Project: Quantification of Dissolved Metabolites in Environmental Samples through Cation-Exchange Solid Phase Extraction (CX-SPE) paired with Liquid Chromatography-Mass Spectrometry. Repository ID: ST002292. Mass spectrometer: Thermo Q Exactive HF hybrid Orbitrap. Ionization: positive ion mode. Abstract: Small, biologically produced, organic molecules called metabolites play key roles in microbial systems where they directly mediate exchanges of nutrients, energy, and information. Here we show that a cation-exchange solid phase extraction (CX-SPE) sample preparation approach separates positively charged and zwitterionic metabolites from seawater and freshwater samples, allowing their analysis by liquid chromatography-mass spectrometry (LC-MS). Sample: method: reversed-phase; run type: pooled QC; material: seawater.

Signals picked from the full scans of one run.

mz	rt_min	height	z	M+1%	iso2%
91.030	14.81	1.7e5	-	-	-
105.045	14.82	1.3e5	-	-	-
128.107	14.83	7.6e4	-	-	-
412.744	14.85	7.3e4	2	67	-
762.559	14.85	3.1e5	1	52	20
685.436	14.85	2.0e5	1	51	12
138.091	14.90	6.2e4	-	-	-
102.041	14.90	6.1e4	-	-	-
91.030	14.91	1.6e5	-	-	-
216.096	14.91	8.8e4	-	-	-
216.940	14.92	1.1e5	-	-	-
214.943	14.93	1.7e5	-	-	-
210.113	14.94	1.3e5	-	-	-
224.113	14.94	5.9e4	-	-	-
91.030	14.95	1.6e5	-	-	-
207.018	14.96	8.0e4	-	-	-
130.159	14.96	6.4e4	-	-	-
209.108	14.97	1.6e5	-	-	-
110.060	15.00	1.6e5	-	-	-
183.010	15.01	6.4e4	-	-	-
91.030	15.07	1.7e5	-	-	-
101.116	15.07	3.4e5	-	-	-
593.599	15.09	2.1e5	1	37	-
684.204	15.10	3.8e5	1	63	40
316.155	15.10	8.6e4	-	-	-
206.154	15.12	2.9e5	-	-	-
244.133	15.12	5.7e4	-	-	-
91.030	15.13	1.6e5	-	-	-
233.872	15.13	1.0e5	-	-	-
679.432	15.14	1.6e5	1	50	-
231.875	15.15	1.1e5	-	-	-
199.988	15.18	7.8e4	-	-	-
169.977	15.18	7.7e4	-	-	-
542.543	15.21	7.1e4	-	-	-
110.522	15.22	1.1e5	-	-	-
230.118	15.22	6.2e4	-	-	-
216.097	15.24	6.4e4	-	-	-
110.522	15.28	1.1e5	-	-	-
91.030	15.34	1.7e5	-	-	-
291.831	15.36	6.7e4	-	-	-
264.160	15.40	1.5e5	-	-	-
155.154	15.44	2.8e5	-	-	-
152.107	15.46	2.6e5	-	-	-
110.522	15.46	9.3e4	-	-	-
415.212	15.47	1.1e5	-	-	-
132.048	15.48	1.5e5	-	-	-
758.223	15.48	2.0e5	1	67	50
132.102	15.49	2.2e5	-	-	-
210.205	15.49	7.1e4	-	-	-
107.050	15.55	4.8e5	-	-	-
110.522	15.56	9.4e4	-	-	-
110.522	15.66	7.8e4	-	-	-
114.128	15.67	5.8e4	-	-	-
110.522	15.71	7.6e4	-	-	-
568.567	15.72	2.7e5	1	43	10
110.522	15.74	7.4e4	-	-	-
110.522	15.76	6.8e4	-	-	-
110.522	15.82	7.1e4	-	-	-
832.242	15.84	1.1e5	1	80	56
268.064	15.85	7.3e4	-	-	-
91.030	15.88	1.3e5	-	-	-
110.522	15.89	6.3e4	-	-	-
110.522	15.95	5.5e4	-	-	-
432.239	16.03	1.1e5	-	-	-
354.932	16.19	5.6e4	-	-	-
297.936	16.24	5.6e4	-	-	-
596.598	16.26	6.8e4	-	-	-
215.090	16.32	6.6e4	-	-	-
181.012	16.34	9.2e4	-	-	-
266.938	16.36	6.5e4	-	-	-
223.989	16.47	2.4e5	-	-	-
104.107	16.58	5.8e4	-	-	-
233.201	16.76	8.9e4	-	-	-
203.934	16.84	7.4e4	-	-	-
233.111	16.88	9.5e4	-	-	-
187.126	16.93	3.3e5	-	-	-
162.907	16.97	9.9e4	-	-	-
229.068	17.14	2.7e5	-	-	-
260.149	17.26	3.6e5	-	-	-
283.135	17.27	8.2e4	-	-	-
214.180	17.29	9.7e4	-	-	-
250.178	17.39	1.5e5	-	-	-
228.084	17.46	1.9e5	-	-	-
97.084	17.48	8.4e4	-	-	-
210.113	17.55	6.6e4	-	-	-
210.113	17.57	6.7e4	-	-	-
250.090	17.72	6.7e4	-	-	-
94.066	17.75	4.8e5	-	-	-
397.090	17.79	9.8e4	-	-	-
395.241	17.79	9.0e4	-	-	-
210.113	17.79	6.0e4	-	-	-
455.095	17.82	7.0e4	-	-	-
122.097	17.84	4.0e5	-	-	-
214.123	17.86	8.7e4	-	-	-
93.058	17.87	5.6e4	-	-	-
450.140	17.89	7.1e4	1	28	-
437.194	17.89	6.2e4	-	-	-
277.018	17.89	5.7e4	-	-	-
365.230	17.90	8.5e4	-	-	-
144.982	17.90	4.8e5	-	-	-
146.980	17.91	2.2e5	-	-	-
360.275	17.91	6.1e4	-	-	-
108.081	17.92	2.3e5	-	-	-
437.215	17.93	8.1e4	-	-	-
392.134	17.93	7.4e4	-	-	-
458.197	17.94	6.2e4	-	-	-
219.135	17.97	4.9e5	-	-	-
193.145	17.97	4.9e5	-	-	-
217.120	17.97	4.8e5	-	-	-
208.119	17.97	4.8e5	-	-	-
101.108	17.97	4.7e5	-	-	-
208.156	17.97	4.6e5	-	-	-
207.161	17.97	4.3e5	-	-	-
194.104	17.97	4.2e5	-	-	-
231.135	17.97	4.1e5	-	-	-
127.123	17.97	4.0e5	-	-	-
233.151	17.97	3.9e5	-	-	-
183.124	17.97	3.9e5	-	-	-
178.134	17.97	3.6e5	-	-	-
195.088	17.97	3.5e5	-	-	-
218.140	17.97	3.5e5	-	-	-
153.077	17.97	3.4e5	-	-	-
110.084	17.97	3.3e5	-	-	-
205.145	17.97	3.1e5	-	-	-
247.167	17.97	3.0e5	-	-	-
98.097	17.97	3.0e5	-	-	-
117.102	17.97	2.9e5	-	-	-
219.160	17.97	2.7e5	-	-	-
222.099	17.97	2.6e5	-	-	-
210.135	17.97	2.5e5	-	-	-
236.114	17.97	2.5e5	-	-	-
245.151	17.97	2.4e5	-	-	-
184.144	17.97	2.4e5	-	-	-
197.140	17.97	2.4e5	-	-	-
207.124	17.97	2.3e5	-	-	-
141.139	17.97	2.3e5	-	-	-
203.104	17.97	2.2e5	-	-	-
180.113	17.97	2.1e5	-	-	-
259.167	17.97	2.1e5	-	-	-
166.109	17.97	2.0e5	-	-	-
238.166	17.97	2.0e5	-	-	-
135.092	17.97	1.9e5	-	-	-
133.076	17.97	1.9e5	-	-	-
196.144	17.97	1.9e5	-	-	-
167.118	17.97	1.8e5	-	-	-
112.076	17.97	1.8e5	-	-	-
274.177	17.97	1.7e5	-	-	-
193.128	17.97	1.7e5	-	-	-
246.171	17.97	1.6e5	-	-	-
143.118	17.97	1.6e5	-	-	-
261.146	17.97	1.5e5	-	-	-
258.147	17.97	1.4e5	-	-	-
276.193	17.97	1.4e5	-	-	-
169.134	17.97	1.3e5	-	-	-
259.130	17.97	9.3e4	-	-	-
168.150	17.97	4.8e5	-	-	-
195.160	17.97	4.3e5	-	-	-
142.134	17.97	3.9e5	-	-	-
196.156	17.97	3.6e5	-	-	-
182.129	17.97	3.5e5	-	-	-
156.113	17.97	3.4e5	-	-	-
221.176	17.97	3.4e5	-	-	-
170.129	17.97	3.1e5	-	-	-
235.167	17.97	3.1e5	-	-	-
171.124	17.97	3.0e5	-	-	-
216.124	17.97	2.9e5	-	-	-
234.171	17.97	2.7e5	-	-	-
236.187	17.97	2.7e5	-	-	-
261.182	17.97	2.7e5	-	-	-
221.151	17.97	2.6e5	-	-	-
185.140	17.97	2.3e5	-	-	-
232.156	17.97	2.2e5	-	-	-
184.108	17.97	2.2e5	-	-	-
210.171	17.97	2.1e5	-	-	-
209.140	17.97	2.1e5	-	-	-
249.146	17.97	2.0e5	-	-	-
158.129	17.97	1.9e5	-	-	-
272.162	17.97	1.9e5	-	-	-
224.151	17.97	1.8e5	-	-	-
249.182	17.97	1.7e5	-	-	-
176.118	17.97	1.7e5	-	-	-
260.162	17.97	1.7e5	-	-	-
275.198	17.97	1.7e5	-	-	-
221.140	17.97	1.6e5	-	-	-
223.155	17.97	1.6e5	-	-	-
141.113	17.97	1.6e5	-	-	-
236.151	17.97	1.5e5	-	-	-
230.140	17.97	1.4e5	-	-	-
277.214	17.97	1.4e5	-	-	-
213.135	17.97	1.2e5	-	-	-
252.146	17.97	1.2e5	-	-	-
113.084	17.97	1.1e5	-	-	-
244.156	17.97	1.1e5	-	-	-
